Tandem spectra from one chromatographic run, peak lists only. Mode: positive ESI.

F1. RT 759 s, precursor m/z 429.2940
mass         abundance
139.074      48.1
219.131      38.5
243.080      50.0
313.066      38.5
325.166      36.5
357.220      40.4
357.694      77.0
379.192      38.5
388.305      100.0
389.279      38.5
412.173      38.5

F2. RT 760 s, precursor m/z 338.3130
mass         abundance
69.068       24.8
81.071       56.5
83.086       57.0
93.068       43.2
95.088       73.5
97.069       26.3
97.103       82.7
100.082      25.1
107.086      68.2
109.104      56.4
111.080      46.5
111.116      33.9
114.091      36.9
121.100      46.9
121.107      100.0
123.118      24.4
125.097      60.7
125.138      24.4
128.108      26.1
135.118      66.4
149.132      52.0
164.157      23.6

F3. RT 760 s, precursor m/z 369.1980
mass         abundance
56.051       41.3
89.060       60.8
151.089      58.7
165.087      43.5
168.067      58.7
177.052      52.2
193.116      43.5
195.098      45.6
207.124      43.5
214.062      47.8
219.106      45.6
221.119      100.0
237.002      43.5
237.134      43.5
249.161      56.5
263.158      50.0
267.007      89.1
281.174      54.3
282.131      69.5
287.040      80.4
335.228      52.2
351.211      45.6

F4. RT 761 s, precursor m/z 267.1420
mass         abundance
69.073       9.6
79.056       4.2
85.067       6.1
95.085       4.9
98.982       100.0
98.989       56.9
119.081      4.7
119.095      4.5
149.105      10.8
164.928      4.7
181.050      5.9
226.044      4.2
250.148      4.7
253.127      4.7

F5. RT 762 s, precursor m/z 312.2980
mass         abundance
74.097       32.0
80.975       34.0
81.076       46.4
85.103       29.9
98.983       18.6
98.988       21.7
131.128      24.7
158.156      25.8
165.049      19.6
172.089      24.7
181.184      24.7
183.007      25.8
221.089      100.0
238.104      36.1
243.157      39.2
254.132      21.7
255.081      21.7
271.184      34.0
271.208      18.6

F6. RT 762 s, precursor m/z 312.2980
mass         abundance
74.097       100.0
80.958       20.7
85.103       15.7
103.990      16.5
108.028      44.6
126.970      14.9
156.137      23.1
157.000      21.5
206.116      28.9
210.977      39.7
237.176      28.1
242.219      15.7
245.096      15.7
268.223      16.5
271.168      22.3

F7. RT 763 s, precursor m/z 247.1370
mass         abundance
67.039       3.1
79.061       4.2
83.059       3.4
83.065       3.9
106.079      11.0
107.055      3.2
107.064      10.0
119.059      5.7
120.082      3.3
124.086      100.0
125.092      6.5
141.018      3.8
148.078      6.8
148.088      9.7
148.095      5.4
165.139      5.0
177.113      3.6
189.124      3.9
191.008      3.5
201.039      4.3
201.050      6.5
206.149      3.3

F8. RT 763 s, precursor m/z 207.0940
mass         abundance
83.049       4.3
83.060       11.7
83.065       6.7
84.045       6.0
84.963       5.5
91.062       8.2
97.957       4.6
107.061      13.4
108.082      7.9
123.005      4.8
123.089      10.1
124.090      100.0
124.960      8.9
125.092      4.6
133.060      4.3
147.067      4.6
148.087      84.9
149.042      4.3
165.114      38.4

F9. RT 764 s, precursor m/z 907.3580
mass         abundance
386.979      2.6
420.805      2.8
430.092      3.8
585.427      2.9
840.201      5.4
850.020      7.8
861.482      3.8
907.356      100.0

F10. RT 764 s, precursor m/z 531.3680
mass         abundance
73.030       37.5
186.916      37.5
186.967      39.6
228.036      41.7
233.043      37.5
233.158      37.5
245.125      54.2
245.865      54.2
259.043      43.8
261.142      45.9
278.812      47.9
296.180      39.6
304.204      52.1
324.896      43.8
333.207      100.0
448.795      50.0
486.149      89.6
513.408      50.0

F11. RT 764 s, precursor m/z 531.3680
mass         abundance
98.097       40.6
192.952      28.1
201.023      42.2
205.055      46.9
222.902      100.0
246.931      45.3
266.180      51.6
292.170      37.5
318.207      31.2
398.977      29.7
481.551      28.1

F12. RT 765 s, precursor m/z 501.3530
mass         abundance
109.100      14.8
128.103      11.7
133.072      24.7
135.084      29.6
147.005      11.1
151.071      11.1
255.032      12.3
295.186      100.0
301.094      21.6
305.148      11.7
317.256      23.4
332.121      13.6
357.276      11.1
379.792      35.8
441.346      30.3
457.259      20.4
457.387      17.3
483.341      13.0

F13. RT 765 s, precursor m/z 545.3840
mass         abundance
103.013      77.8
215.042      100.0
219.123      55.5
235.038      55.5
361.031      83.3
363.076      58.3
415.181      58.3
454.300      55.5
493.826      69.5
501.201      91.6
505.247      52.8

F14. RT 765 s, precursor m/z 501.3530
mass         abundance
95.088       13.8
202.061      13.2
219.205      12.6
243.096      12.0
260.136      19.1
261.020      21.5
277.165      22.1
295.177      100.0
325.263      22.1
335.808      11.4
483.222      10.8

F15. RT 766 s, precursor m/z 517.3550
mass         abundance
127.042      100.0
181.034      41.2
231.063      35.3
261.058      47.0
275.203      35.3
303.218      37.2
315.111      37.2
320.351      37.2
337.198      39.2
382.980      39.2
397.373      52.9
433.148      35.3
477.344      56.9
502.223      49.0

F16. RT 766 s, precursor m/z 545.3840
mass         abundance
211.098      77.4
259.130      58.1
262.062      100.0
282.222      74.2
288.123      67.7
307.232      61.3
308.877      61.3
409.852      61.3
437.989      77.4
455.290      67.7
464.164      58.1
500.300      64.5

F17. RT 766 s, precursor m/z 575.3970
mass         abundance
159.043      8.9
201.127      15.6
218.918      9.4
261.113      11.2
269.037      8.9
269.976      8.0
345.008      8.9
399.289      8.0
406.155      8.9
420.384      8.9
446.545      8.9
491.132      10.7
495.287      8.0
575.402      100.0

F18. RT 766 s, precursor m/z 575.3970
mass         abundance
205.018      36.7
245.121      100.0
281.054      38.8
284.035      47.0
336.149      67.4
436.171      40.8
445.276      38.8
494.977      40.8
500.052      42.9
513.467      53.1

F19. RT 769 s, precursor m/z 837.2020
mass         abundance
251.870      2.7
282.053      3.2
284.052      2.4
285.043      4.2
355.083      8.8
358.069      8.1
358.085      3.2
370.125      3.4
406.723      3.0
418.041      2.4
435.491      3.1
488.707      2.4
542.922      2.7
767.478      2.4
779.502      2.8
818.821      2.7
837.201      100.0

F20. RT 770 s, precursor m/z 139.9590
mass         abundance
52.018       4.7
57.940       4.9
62.965       4.7
68.048       6.8
69.031       5.6
70.066       8.0
80.976       55.3
82.067       6.0
82.072       39.8
98.958       4.5
98.970       11.7
98.984       10.6
100.077      100.0
106.071      9.9
115.055      4.2

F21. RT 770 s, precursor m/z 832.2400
mass         abundance
221.087      20.3
222.092      3.7
281.050      22.5
282.052      5.5
295.103      5.5
341.876      2.8
355.071      100.0
356.058      4.3
356.072      18.0
415.033      4.1
429.085      5.3
429.097      5.8
429.116      2.2
430.109      3.2
503.097      4.5
503.117      3.5
504.102      5.3
504.127      2.8
577.130      3.7
578.124      2.3
817.213      2.3
832.249      16.3

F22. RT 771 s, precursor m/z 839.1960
mass         abundance
298.970      2.9
335.213      2.9
359.067      5.1
423.186      2.9
640.725      3.4
663.420      4.0
665.212      3.5
667.030      5.4
755.926      3.8
771.006      3.0
786.093      5.3
830.021      3.5
831.543      3.8
839.201      100.0

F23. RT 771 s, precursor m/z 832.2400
mass         abundance
221.080      5.6
221.090      7.5
222.084      4.7
222.094      2.8
250.906      2.8
281.050      21.0
281.063      11.1
282.059      3.5
296.119      6.1
341.029      4.8
355.069      100.0
355.090      16.1
356.073      22.3
357.076      2.6
369.132      5.6
415.028      5.2
429.091      12.4
503.103      4.5
503.118      7.9
577.123      2.6
577.155      4.6
832.250      13.2

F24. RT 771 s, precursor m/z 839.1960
mass         abundance
138.096      3.9
328.955      3.3
336.929      3.1
358.079      3.1
431.070      3.6
468.900      6.4
546.973      3.9
578.350      3.3
582.440      3.9
607.884      4.4
617.405      4.6
755.476      6.9
771.375      3.3
798.888      3.3
835.973      5.5
839.197      100.0

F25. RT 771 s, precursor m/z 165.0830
mass         abundance
83.066       6.6
93.071       5.7
96.070       13.5
107.049      4.9
108.082      6.1
109.063      5.9
120.081      4.7
121.076      23.1
123.080      9.1
124.088      100.0
150.028      4.4

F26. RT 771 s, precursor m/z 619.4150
mass         abundance
77.044       30.3
107.968      31.8
152.044      28.8
156.980      36.4
205.094      100.0
217.194      31.8
240.858      28.8
244.847      27.3
349.086      48.5
417.240      31.8
419.281      42.4
489.235      30.3
489.349      27.3
528.280      43.9
563.297      36.4

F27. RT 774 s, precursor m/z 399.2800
mass         abundance
125.022      40.9
134.092      65.9
145.097      45.5
174.026      65.9
179.069      45.5
189.029      77.3
217.107      54.6
223.065      43.2
235.090      56.9
249.153      54.6
257.013      86.4
286.178      52.3
297.087      45.5
303.251      100.0
340.146      54.6
358.274      54.6
399.278      88.4

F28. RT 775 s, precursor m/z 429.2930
mass         abundance
90.094       36.2
102.976      34.5
149.092      32.8
153.998      32.8
158.999      41.4
171.069      100.0
175.025      55.2
180.102      44.9
199.016      94.9
257.150      32.8
271.098      32.8
305.176      37.9
311.301      46.6
333.219      53.5
339.186      34.5
370.301      36.2
389.278      32.8
394.174      34.5

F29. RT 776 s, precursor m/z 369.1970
mass         abundance
111.044      46.9
130.963      50.0
140.088      64.1
151.039      32.8
163.108      32.8
164.079      34.4
178.098      54.7
179.066      39.1
179.107      45.3
181.089      39.1
185.138      76.6
207.101      92.2
209.108      32.8
233.154      32.8
238.111      34.4
283.161      40.7
305.179      37.5
309.169      36.0
313.187      39.1
318.134      100.0
326.959      42.2
328.970      51.6

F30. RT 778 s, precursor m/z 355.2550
mass         abundance
91.053       42.9
104.996      100.0
136.073      33.9
149.056      85.7
153.054      35.7
193.092      89.3
219.100      35.7
247.092      33.9
254.860      51.8
263.139      58.9
272.172      32.1
273.183      33.9
295.189      37.5
315.100      37.5
337.161      32.1
338.208      67.8

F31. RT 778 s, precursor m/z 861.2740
mass         abundance
175.044      51.1
210.980      23.9
453.110      27.3
504.111      25.0
545.290      47.7
551.294      25.0
574.747      20.5
598.862      28.4
778.943      27.3
787.549      71.6
787.580      100.0
788.609      21.6
815.587      20.5
832.990      20.5
843.594      23.9
843.707      32.9

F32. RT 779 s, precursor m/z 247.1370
mass         abundance
59.062       4.0
83.063       4.0
107.060      3.4
107.082      4.0
108.045      4.2
124.083      100.0
124.091      77.0
125.041      5.5
125.090      23.9
127.056      5.9
136.024      4.2
141.006      7.5
148.090      16.6
162.112      4.0
162.966      3.4
165.112      7.6
165.141      6.7
201.011      3.8

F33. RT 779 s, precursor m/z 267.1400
mass         abundance
80.971       15.6
98.984       100.0
99.991       5.9
131.074      4.6
163.070      4.0
163.122      4.2
168.108      4.0
180.964      4.0
185.084      3.8
199.103      9.5
209.135      4.4
222.180      4.2
237.142      5.3
238.120      3.6
252.164      5.3
253.190      5.1

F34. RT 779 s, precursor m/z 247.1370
mass         abundance
67.056       3.6
84.064       3.6
107.061      2.7
107.067      3.3
115.055      2.9
116.055      2.7
124.087      100.0
124.094      59.1
125.088      15.7
142.020      3.6
148.083      14.0
148.091      4.7
166.123      4.6
175.080      4.0
190.997      3.3
201.044      2.6
206.187      2.7
207.031      2.7

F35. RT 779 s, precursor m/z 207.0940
mass         abundance
66.034       5.2
67.042       4.5
83.059       23.4
83.064       14.6
84.054       3.9
93.066       3.9
98.958       4.1
103.051      4.1
107.067      10.3
108.079      3.9
124.084      14.4
124.093      7.8
125.067      4.3
125.084      4.3
125.962      5.8
139.103      4.5
148.089      100.0
148.120      6.0
149.093      20.3
155.957      4.7
165.111      5.4
165.118      10.3

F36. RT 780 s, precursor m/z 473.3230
mass         abundance
83.085       60.0
147.044      60.0
177.078      66.7
257.105      60.0
259.010      63.3
307.130      60.0
326.966      66.7
344.116      80.0
427.272      100.0
446.236      60.0
446.256      73.3

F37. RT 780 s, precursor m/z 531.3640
mass         abundance
149.092      41.3
227.172      41.3
265.138      43.5
273.104      43.5
287.252      91.3
293.214      100.0
301.115      43.5
363.945      69.6
383.220      43.5
417.402      47.8
453.298      41.3

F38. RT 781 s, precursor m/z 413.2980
mass         abundance
147.094      100.0
152.043      26.1
179.112      39.1
205.079      26.1
249.120      36.3
256.256      36.3
281.093      31.9
287.157      26.1
294.127      30.4
312.962      31.9
315.158      27.5
345.010      33.3
385.223      33.3
396.173      29.0

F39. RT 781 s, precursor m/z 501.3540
mass         abundance
69.043       14.5
87.048       28.2
112.893      16.1
135.079      33.8
183.051      21.7
203.061      16.9
218.032      14.5
277.161      17.7
295.175      100.0
331.102      14.5
335.217      16.1
443.322      15.3
472.140      16.9
501.352      74.4

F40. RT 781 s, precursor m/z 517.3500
mass         abundance
139.019      46.1
207.177      69.2
257.153      51.2
275.200      59.0
281.051      51.2
295.038      53.8
333.006      100.0
432.958      51.2
436.995      59.0
476.424      76.9

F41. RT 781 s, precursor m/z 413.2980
mass         abundance
125.019      23.3
153.048      42.9
249.149      23.3
251.119      22.1
256.271      28.2
263.007      29.4
264.140      29.4
353.140      55.1
373.095      25.7
373.179      26.9
395.180      47.8
396.073      23.3
396.188      22.1
413.293      100.0

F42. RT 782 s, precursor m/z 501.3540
mass         abundance
135.078      48.2
153.050      34.1
187.102      21.2
247.055      35.3
277.164      65.5
295.168      100.0
296.175      30.6
319.132      28.2
329.186      35.3
343.136      31.8
349.153      23.5
398.970      40.0
444.335      22.4
461.304      24.7
461.367      25.9

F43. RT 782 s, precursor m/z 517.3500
mass         abundance
98.108       80.2
119.080      24.1
175.036      25.4
178.068      81.5
216.019      28.1
249.186      24.1
307.153      32.1
361.275      24.1
362.189      24.1
412.234      29.4
443.369      25.4
462.200      44.1
506.163      36.1
517.346      100.0

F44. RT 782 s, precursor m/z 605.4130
mass         abundance
151.084      76.3
258.963      47.4
267.055      73.7
354.352      89.5
388.236      71.1
401.234      100.0
419.043      47.4
530.428      47.4
587.425      47.4

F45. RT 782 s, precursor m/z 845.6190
mass         abundance
231.194      2.7
245.121      3.0
295.146      3.3
349.062      2.8
459.201      12.7
552.884      4.9
589.284      4.7
615.139      3.8
705.378      3.1
715.456      4.3
764.938      3.0
795.584      3.5
801.324      3.5
845.611      100.0

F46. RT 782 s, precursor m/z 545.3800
mass         abundance
123.952      18.2
204.104      15.4
207.051      13.3
211.092      12.6
274.039      12.6
275.092      16.8
283.006      15.4
329.001      100.0
329.084      19.6
408.210      14.7
457.175      17.5
499.324      14.0
500.322      19.6

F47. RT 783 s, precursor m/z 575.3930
mass         abundance
254.830      71.0
286.078      83.9
394.079      64.5
490.977      64.5
494.778      96.8
495.196      100.0
533.379      58.1

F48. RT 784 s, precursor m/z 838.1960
mass         abundance
147.064      4.0
207.034      4.5
259.095      4.9
358.073      8.5
360.059      5.4
399.831      4.7
410.931      6.1
432.092      5.8
433.083      4.0
527.462      4.7
618.837      4.9
682.564      4.0
798.931      4.0
802.526      4.5
838.204      100.0

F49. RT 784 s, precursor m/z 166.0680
mass         abundance
83.062       26.0
84.045       6.6
91.056       6.6
96.067       5.7
107.058      16.0
107.090      5.4
124.087      100.0
131.090      5.4
133.094      8.8
148.113      7.6
166.072      5.4

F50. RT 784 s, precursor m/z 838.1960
mass         abundance
232.999      10.0
307.247      12.3
451.214      4.7
570.137      5.0
588.331      8.4
614.459      6.0
679.453      4.7
704.296      5.0
718.174      6.3
829.925      7.1
838.191      100.0

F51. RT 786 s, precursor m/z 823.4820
mass         abundance
289.025      2.1
483.206      2.9
520.390      2.8
550.873      2.8
551.489      2.2
665.355      5.0
669.400      2.1
739.439      4.0
739.467      2.8
777.486      7.8
778.459      5.6
779.426      2.6
823.478      100.0

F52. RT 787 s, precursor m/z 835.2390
mass         abundance
223.078      9.2
223.094      9.9
281.047      18.4
282.075      9.7
283.043      9.7
283.060      7.6
343.013      6.7
355.072      37.0
356.076      15.4
357.067      100.0
357.092      20.7
358.068      19.9
358.112      11.5
358.911      9.2
429.095      6.6
430.092      10.6
431.087      8.3
504.116      10.6
578.136      9.7
580.124      9.7
732.933      11.3
835.249      47.7

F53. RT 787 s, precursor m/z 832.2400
mass         abundance
221.087      10.3
222.089      2.2
281.052      35.9
282.051      4.9
295.098      4.1
341.015      3.5
355.071      100.0
356.060      7.9
356.072      17.4
356.089      4.2
357.068      2.8
415.034      6.8
429.091      7.6
430.078      2.8
430.099      4.0
489.052      2.2
503.114      19.9
504.100      3.4
504.118      2.5
577.135      2.6
578.138      2.6
832.250      21.6

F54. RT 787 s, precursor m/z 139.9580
mass         abundance
57.930       4.5
58.032       4.5
79.061       7.6
80.974       37.1
98.966       4.3
98.987       13.2
99.898       7.4
100.077      100.0
100.084      29.0
108.078      4.1
115.054      4.3

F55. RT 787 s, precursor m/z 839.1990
mass         abundance
187.022      5.9
245.072      5.3
272.178      8.8
281.054      5.9
329.127      4.8
359.071      6.7
360.084      8.0
747.201      9.0
798.970      7.5
799.324      4.8
824.632      5.6
839.211      100.0

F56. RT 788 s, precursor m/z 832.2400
mass         abundance
207.037      2.8
221.084      14.6
281.051      20.3
282.044      2.0
282.058      3.0
295.101      1.6
341.033      2.5
355.072      100.0
356.075      24.5
369.122      2.8
413.273      1.5
415.036      1.5
429.087      7.1
430.084      4.3
430.099      2.1
445.136      2.1
503.109      9.9
504.107      2.7
504.128      4.8
505.117      1.6
742.679      1.5
832.232      9.5

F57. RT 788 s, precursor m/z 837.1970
mass         abundance
221.086      4.0
222.093      3.1
232.910      4.9
295.119      4.2
299.025      5.1
321.192      3.8
328.881      3.8
349.265      3.5
354.932      3.8
355.072      9.4
356.070      3.7
357.067      3.1
357.083      4.4
358.072      9.6
418.022      3.1
419.047      4.2
432.084      4.7
500.283      3.5
676.563      5.4
753.479      4.2
757.952      7.3
837.201      100.0

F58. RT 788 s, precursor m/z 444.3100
mass         abundance
243.154      51.3
247.104      46.1
309.207      51.3
341.021      51.3
342.030      84.6
359.100      69.2
362.941      51.3
399.227      51.3
400.152      100.0
404.314      51.3

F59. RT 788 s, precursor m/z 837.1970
mass         abundance
117.095      10.5
118.063      9.7
221.086      3.9
221.109      22.7
222.083      4.5
222.092      4.5
223.098      4.3
282.046      4.1
286.045      5.4
313.030      4.3
333.037      4.3
340.963      4.8
355.074      8.5
357.066      10.7
358.073      7.0
359.065      5.8
360.073      14.7
372.107      12.6
403.979      3.9
509.584      6.8
764.545      4.5
837.186      100.0

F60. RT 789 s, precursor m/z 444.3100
mass         abundance
149.053      97.0
227.028      63.6
299.234      54.6
341.011      54.6
341.034      100.0
342.025      81.8
355.187      60.6
417.259      72.7
435.997      72.7

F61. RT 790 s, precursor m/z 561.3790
mass         abundance
191.106      69.4
195.098      61.1
205.098      55.5
247.100      55.5
277.959      61.1
279.227      66.7
333.153      50.0
363.202      50.0
371.083      58.3
405.230      58.3
503.411      55.5
521.060      52.8
550.820      100.0

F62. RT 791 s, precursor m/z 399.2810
mass         abundance
147.065      90.3
151.077      61.3
164.920      77.4
188.001      61.3
192.037      100.0
256.976      61.3
364.203      58.1
381.198      67.8

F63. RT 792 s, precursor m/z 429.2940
mass         abundance
107.052      100.0
161.085      48.8
215.104      63.4
249.105      58.5
344.128      78.1
356.113      48.8
371.159      73.2
375.168      43.9
411.329      87.8
412.114      43.9

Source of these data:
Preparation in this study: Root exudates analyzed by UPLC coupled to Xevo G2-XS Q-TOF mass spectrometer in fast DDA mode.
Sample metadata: run type: pooled QC
Dataset: CoverCrop RootExudates LCMS/MS DDA
Repository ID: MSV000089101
